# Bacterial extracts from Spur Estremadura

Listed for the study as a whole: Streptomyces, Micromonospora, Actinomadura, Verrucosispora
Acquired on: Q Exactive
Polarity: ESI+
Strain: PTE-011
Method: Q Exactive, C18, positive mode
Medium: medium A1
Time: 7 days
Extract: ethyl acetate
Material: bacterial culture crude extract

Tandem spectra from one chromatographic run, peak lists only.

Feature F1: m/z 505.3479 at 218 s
147.081 4
161.096 10
175.112 8
189.127 7
234.129 2
245.190 5
274.162 3
358.220 5
358.255 100
505.346 38

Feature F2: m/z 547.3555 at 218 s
147.080 3
161.096 10
175.112 9
189.127 6
245.190 6
357.258 2
358.255 100
547.353 18

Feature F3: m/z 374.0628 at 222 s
87.045 2
98.985 100
174.992 27
176.989 13
251.000 9
252.997 16
306.121 15
329.005 10
333.130 4

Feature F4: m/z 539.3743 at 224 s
87.045 5
105.070 4
147.080 8
161.096 43
175.112 32
189.127 17
203.142 4
245.190 10
263.165 3
301.087 3
350.160 5
350.269 54
392.280 100
434.289 9

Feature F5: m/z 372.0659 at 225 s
98.985 100
174.992 38
251.000 20
303.091 3
327.007 8

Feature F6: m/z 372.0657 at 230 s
87.045 5
89.060 11
98.985 100
149.023 13
174.992 38
182.997 5
212.959 9
213.962 6
251.000 20
257.016 9
271.032 5
303.094 10
327.009 6
331.084 5

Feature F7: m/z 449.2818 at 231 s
90.977 3
124.086 2
189.127 20
302.192 100
403.059 4
449.283 30

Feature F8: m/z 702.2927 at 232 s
89.060 29
149.023 100
237.076 39
343.139 16

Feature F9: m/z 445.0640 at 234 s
149.023 5
150.990 4
160.974 9
162.990 33
178.985 18
179.000 3
181.001 42
265.000 6
267.016 4
292.995 6
295.012 3
337.023 3
397.042 3
399.059 100

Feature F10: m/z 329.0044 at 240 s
98.985 100
130.065 12
174.992 14
176.989 6
252.997 3
264.873 4
284.139 12

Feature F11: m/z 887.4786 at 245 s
78.102 2
233.294 2
243.119 3
283.118 3
317.158 4
417.208 4
427.455 3
435.218 21
475.252 15
493.262 31
512.099 4
551.311 3
887.482 100

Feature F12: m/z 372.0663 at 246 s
87.045 7
90.977 5
98.985 100
174.076 5
174.992 36
181.023 8
199.107 8
251.000 23
285.091 5
303.101 52
321.112 21
327.010 9
331.096 19
349.106 5

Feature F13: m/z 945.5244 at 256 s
169.175 2
176.086 3
182.092 2
182.922 2
182.944 2
199.095 3
341.158 3
435.223 9
475.253 9
493.263 36
533.294 7
551.306 14
723.255 2
945.524 100

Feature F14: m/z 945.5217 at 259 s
199.095 2
257.138 2
271.152 2
283.113 2
301.164 2
317.158 3
341.158 2
417.210 5
435.220 10
475.252 9
493.261 34
533.294 3
551.303 24
945.524 100

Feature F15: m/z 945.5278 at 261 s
257.136 2
271.153 2
283.117 2
317.158 2
341.159 3
417.210 3
435.223 12
475.254 6
493.262 44
533.296 5
551.304 23
616.984 2
813.214 2
945.524 100

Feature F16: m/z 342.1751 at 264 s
88.076 5
137.042 2
161.096 3
165.037 21
166.008 3
170.109 19
175.112 3
181.032 40
216.097 4
233.099 90
251.110 2
279.105 100
297.115 50
325.176 5

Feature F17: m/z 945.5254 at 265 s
213.111 3
227.089 3
243.121 3
347.053 3
375.203 2
417.211 6
435.220 11
475.250 13
493.262 51
533.295 6
551.304 46
609.343 4
690.526 3
945.522 100

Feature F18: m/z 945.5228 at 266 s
199.094 4
243.119 3
317.156 4
375.199 3
417.210 5
435.218 12
468.803 3
475.250 17
493.262 55
493.326 3
533.295 7
551.305 48
609.346 6
945.524 100

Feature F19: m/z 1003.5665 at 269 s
181.823 3
271.153 5
306.106 4
306.134 6
306.162 5
317.158 4
342.736 3
435.223 4
475.252 5
493.262 29
533.296 11
551.303 33
609.349 11
1003.565 100

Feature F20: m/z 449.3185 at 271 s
130.086 6
131.090 2
161.096 6
175.112 16
189.127 2
231.174 4
320.082 2
344.239 100
449.318 52

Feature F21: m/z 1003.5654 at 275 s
243.121 3
257.138 3
283.115 3
375.201 3
417.211 4
435.222 6
475.251 8
493.262 32
533.295 13
551.303 40
551.386 3
591.337 3
609.345 14
1003.565 100

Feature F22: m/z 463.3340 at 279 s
161.096 6
175.111 14
189.127 3
245.189 3
274.160 2
288.176 4
358.255 100
463.334 52

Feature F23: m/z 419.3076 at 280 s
85.102 3
149.023 7
161.096 6
175.112 13
189.127 3
245.190 3
288.177 3
358.255 100
419.308 32

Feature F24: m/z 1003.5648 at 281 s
91.920 5
199.094 5
417.209 4
435.219 5
475.251 14
480.472 4
493.260 33
533.292 10
538.296 5
551.304 66
609.347 33
678.849 4
1003.566 100

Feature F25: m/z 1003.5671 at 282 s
257.138 6
263.172 6
335.913 6
435.223 7
475.251 17
493.262 42
510.065 6
533.290 17
551.304 68
560.922 6
591.337 7
609.345 35
825.935 6
1003.567 100

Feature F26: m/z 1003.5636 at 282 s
91.926 9
199.095 6
259.115 7
441.122 6
475.251 18
487.652 6
493.261 38
533.290 8
551.304 76
565.674 5
591.331 9
609.344 37
962.862 6
1003.564 100

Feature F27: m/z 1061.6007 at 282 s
77.929 5
119.148 6
306.194 11
306.222 9
306.249 11
338.097 6
393.073 5
493.257 22
533.290 13
551.302 33
609.343 17
1061.610 100

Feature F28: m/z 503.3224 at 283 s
87.044 3
89.060 6
95.016 3
133.086 6
147.047 7
161.096 3
173.096 3
187.112 5
243.174 14
355.242 3
356.239 100
394.282 2
503.329 38

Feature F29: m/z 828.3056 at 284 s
89.060 4
102.092 100
149.023 11
193.049 12
281.101 3
828.307 19

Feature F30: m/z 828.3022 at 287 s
89.060 4
102.092 100
149.023 10
193.049 11
281.101 3
828.307 21
